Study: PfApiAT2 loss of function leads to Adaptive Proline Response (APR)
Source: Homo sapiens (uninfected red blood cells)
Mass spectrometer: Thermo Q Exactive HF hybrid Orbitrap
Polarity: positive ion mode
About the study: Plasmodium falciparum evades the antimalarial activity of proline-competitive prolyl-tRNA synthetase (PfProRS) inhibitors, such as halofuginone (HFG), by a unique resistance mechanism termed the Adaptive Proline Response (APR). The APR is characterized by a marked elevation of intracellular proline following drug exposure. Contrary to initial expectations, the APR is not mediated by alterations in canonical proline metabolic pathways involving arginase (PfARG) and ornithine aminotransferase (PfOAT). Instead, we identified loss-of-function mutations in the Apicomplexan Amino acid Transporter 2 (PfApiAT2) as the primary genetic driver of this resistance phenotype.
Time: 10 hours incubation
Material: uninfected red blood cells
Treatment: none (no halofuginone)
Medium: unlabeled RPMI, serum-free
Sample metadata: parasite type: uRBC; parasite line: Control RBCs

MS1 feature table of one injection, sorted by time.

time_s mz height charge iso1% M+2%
390 247.166 2.7e5 - - -
390 125.107 8.4e5 1 8 -
390 171.149 8.0e5 - - -
390 186.213 5.1e5 - - -
391 83.060 1.5e6 - - -
391 158.154 4.1e5 - - -
391 187.218 2.8e5 - - -
391 156.138 4.8e5 - - -
392 101.071 2.1e6 - - -
392 182.985 7.2e5 - - -
392 186.215 5.4e5 - - -
392 100.112 4.1e5 - - -
392 616.175 4.0e5 1 38 -
392 187.219 2.2e5 - - -
392 214.085 4.9e5 - - -
392 380.084 3.1e5 - - -
393 780.632 2.4e5 - - -
393 214.081 3.1e5 - - -
393 102.128 2.1e6 - - -
393 790.572 9.4e5 1 48 -
393 136.048 9.2e5 - - -
394 115.070 2.0e6 - - -
394 792.588 1.9e6 1 50 -
394 780.588 6.0e5 1 41 -
394 90.176 6.0e5 1 7 -
394 89.840 3.0e5 - - -
394 92.732 2.8e5 - - -
394 754.616 2.6e5 - - -
394 147.076 1.3e6 1 7 -
394 476.373 1.0e6 1 34 -
394 456.404 6.8e5 1 34 -
394 164.092 4.4e5 - - -
394 114.062 3.9e5 - - -
394 788.554 2.7e5 - - -
394 173.114 1.6e6 1 5 -
395 136.048 1.4e6 1 8 -
395 90.065 2.3e6 - - -
395 90.064 1.1e6 - - -
395 85.174 3.4e5 - - -
395 764.556 2.7e5 1 55 -
395 90.177 1.1e6 - - -
395 90.175 4.1e5 - - -
395 86.071 3.7e5 - - -
396 124.087 2.2e6 - - -
396 454.388 2.0e6 1 32 -
396 136.048 1.8e6 - - -
396 89.842 6.7e5 - - -
396 289.046 5.7e5 - - -
396 89.953 3.3e5 - - -
396 227.125 2.0e6 1 7 -
396 115.063 1.0e6 - - -
396 89.618 9.3e5 - - -
396 89.729 4.3e5 - - -
396 89.616 3.9e5 - - -
396 291.044 3.0e5 - - -
396 772.619 1.5e6 1 44 -
396 796.582 1.3e6 1 56 -
396 86.949 1.2e6 - - -
396 474.357 5.0e5 - - -
397 146.092 5.6e5 - - -
397 90.289 3.3e5 - - -
397 87.061 8.9e5 - - -
397 195.640 2.6e5 - - -
397 475.360 2.3e5 - - -
397 86.949 1.9e6 - - -
398 87.397 3.3e5 - - -
398 87.062 2.0e6 - - -
398 87.174 1.0e6 - - -
398 83.060 4.6e5 - - -
398 244.075 4.1e5 - - -
398 90.289 2.8e5 - - -
398 86.727 2.3e5 - - -
398 448.341 2.4e6 1 28 -
398 87.509 9.0e5 - - -
398 87.734 3.5e5 - - -
398 85.398 3.1e5 - - -
398 756.587 2.6e5 1 47 -
398 758.601 2.4e5 - - -
399 452.373 1.7e6 1 34 -
399 798.596 4.8e5 1 51 -
399 450.357 1.6e6 1 32 -
399 146.092 1.4e6 - - -
399 87.623 1.2e6 - - -
399 430.379 7.0e5 1 12 -
399 87.734 5.4e5 - - -
399 87.620 2.5e5 - - -
399 196.648 2.2e5 2 38 -
399 146.060 2.2e5 - - -
399 87.510 1.7e6 - - -
399 140.143 1.0e6 1 11 -
400 276.101 6.6e5 1 15 -
400 87.175 2.1e6 - - -
400 87.397 1.7e6 - - -
400 87.286 9.2e5 - - -
400 787.661 2.8e5 - - -
400 84.508 2.0e6 - - -
400 102.128 1.7e6 - - -
400 84.395 8.4e5 - - -
400 771.606 7.3e5 - - -
400 754.535 4.1e5 - - -
